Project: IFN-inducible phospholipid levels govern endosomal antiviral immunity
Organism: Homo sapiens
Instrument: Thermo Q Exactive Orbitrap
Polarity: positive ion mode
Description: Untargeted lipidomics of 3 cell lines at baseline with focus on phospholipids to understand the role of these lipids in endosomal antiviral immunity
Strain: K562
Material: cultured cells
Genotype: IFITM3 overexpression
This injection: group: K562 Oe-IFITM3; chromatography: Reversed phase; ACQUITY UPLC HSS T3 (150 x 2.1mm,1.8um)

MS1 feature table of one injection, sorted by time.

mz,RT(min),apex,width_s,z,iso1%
188.1435,2.79,8.5e3,188,-,-
277.9337,2.79,7.7e3,135,-,-
134.1449,2.79,6.2e3,28,-,-
132.1332,2.81,1.3e4,24,-,-
270.2064,2.82,1.1e4,295,-,-
180.1021,2.82,5.8e3,25,-,-
186.0796,2.84,2.1e4,254,-,-
300.9135,2.84,1.2e4,148,-,-
244.1032,2.84,6.2e3,13,-,-
205.0860,2.85,6.7e3,14,-,-
294.9407,2.85,6.0e3,11,-,-
213.1852,2.87,6.7e3,128,-,-
177.9810,2.87,5.8e3,11,-,-
158.9725,2.88,5.8e4,347,-,-
225.1487,2.88,3.3e4,4,-,-
285.2256,2.91,1.0e4,134,-,-
306.8709,2.91,6.7e3,15,-,-
260.0568,2.91,5.8e3,24,-,-
140.9914,2.93,9.4e3,227,-,-
244.1396,2.94,3.2e4,289,-,-
403.1754,2.94,2.3e4,5,-,-
283.1178,2.94,1.5e4,5,-,-
141.1329,2.94,1.1e4,110,-,-
257.0211,2.94,7.2e3,98,-,-
187.1266,2.94,5.8e3,4,-,-
141.1437,2.97,8.2e3,77,-,-
140.0683,2.97,7.0e3,93,-,-
237.1376,2.97,5.9e3,24,-,-
126.0911,2.99,5.8e3,5,-,-
477.3805,3.00,6.4e4,5,-,-
463.3646,3.00,6.2e4,5,-,-
393.2862,3.00,2.4e4,2,-,-
143.9811,3.00,1.3e4,196,-,-
127.1271,3.00,7.3e3,20,-,-
170.1671,3.00,5.9e3,13,-,-
208.1335,3.00,5.8e3,33,-,-
327.2014,3.00,5.8e3,27,-,-
134.1450,3.02,5.8e3,11,-,-
241.0861,3.03,6.0e4,212,1,10
353.2224,3.03,2.2e4,4,-,-
272.2221,3.03,7.8e3,47,-,-
156.1603,3.03,7.3e3,8,-,-
329.0062,3.03,6.3e3,6,-,-
430.2439,3.05,1.4e4,4,-,-
197.0221,3.05,1.1e4,377,-,-
127.1280,3.05,6.5e3,11,-,-
344.9847,3.05,6.1e3,38,-,-
239.9779,3.05,6.0e3,57,-,-
258.2066,3.06,7.2e3,5,-,-
373.2124,3.08,1.6e4,4,-,-
297.1488,3.08,1.6e4,4,-,-
163.0391,3.08,1.4e4,4,-,-
220.0939,3.09,6.0e3,60,-,-
223.0638,3.12,1.4e4,4,-,-
616.4629,3.14,7.4e3,6,-,-
180.0448,3.14,7.1e3,133,-,-
177.9809,3.14,5.8e3,15,-,-
172.1697,3.15,7.8e4,5,-,-
158.0490,3.15,5.1e4,354,-,-
159.9701,3.15,8.5e3,201,-,-
198.0440,3.15,5.9e3,106,-,-
520.3328,3.18,6.1e3,37,-,-
179.0639,3.20,5.8e3,20,-,-
258.8891,3.21,7.2e3,131,-,-
244.9541,3.21,6.2e3,5,-,-
244.9326,3.24,5.8e3,37,-,-
471.3072,3.24,2.2e4,4,-,-
246.2430,3.24,2.2e4,7,-,-
132.1333,3.24,1.5e4,37,-,-
260.0808,3.24,1.4e4,262,-,-
152.1072,3.24,1.1e4,452,-,-
228.1596,3.24,7.3e3,223,-,-
360.8747,3.24,5.9e3,5,-,-
181.0329,3.27,7.7e3,75,-,-
283.2268,3.27,7.4e3,187,-,-
141.0910,3.27,5.8e3,10,-,-
149.0599,3.30,3.5e4,4,-,-
337.1049,3.30,2.3e4,4,-,-
315.1229,3.30,1.5e4,4,-,-
141.1342,3.30,8.1e3,15,-,-
155.1491,3.30,1.4e4,22,-,-
185.1175,3.30,5.7e3,18,-,-
126.0915,3.30,5.7e3,9,-,-
225.1964,3.33,7.0e3,44,-,-
267.1719,3.33,6.4e3,24,-,-
255.1593,3.36,7.8e3,5,-,-
183.1018,3.36,6.4e3,51,-,-
223.1541,3.39,6.7e3,133,-,-
127.1276,3.39,6.3e3,13,-,-
306.2043,3.39,6.7e3,37,-,-
162.0089,3.43,6.7e3,88,-,-
127.1279,3.43,6.3e3,22,-,-
473.2651,3.45,5.9e4,16,1,29
415.2118,3.45,1.9e4,10,1,32
599.3912,3.45,1.8e4,7,-,-
249.1852,3.45,1.1e4,320,-,-
201.0629,3.46,2.5e4,394,-,-
432.2382,3.46,6.7e3,9,-,-
277.2164,3.46,6.2e3,29,-,-
205.0860,3.46,6.1e3,44,-,-
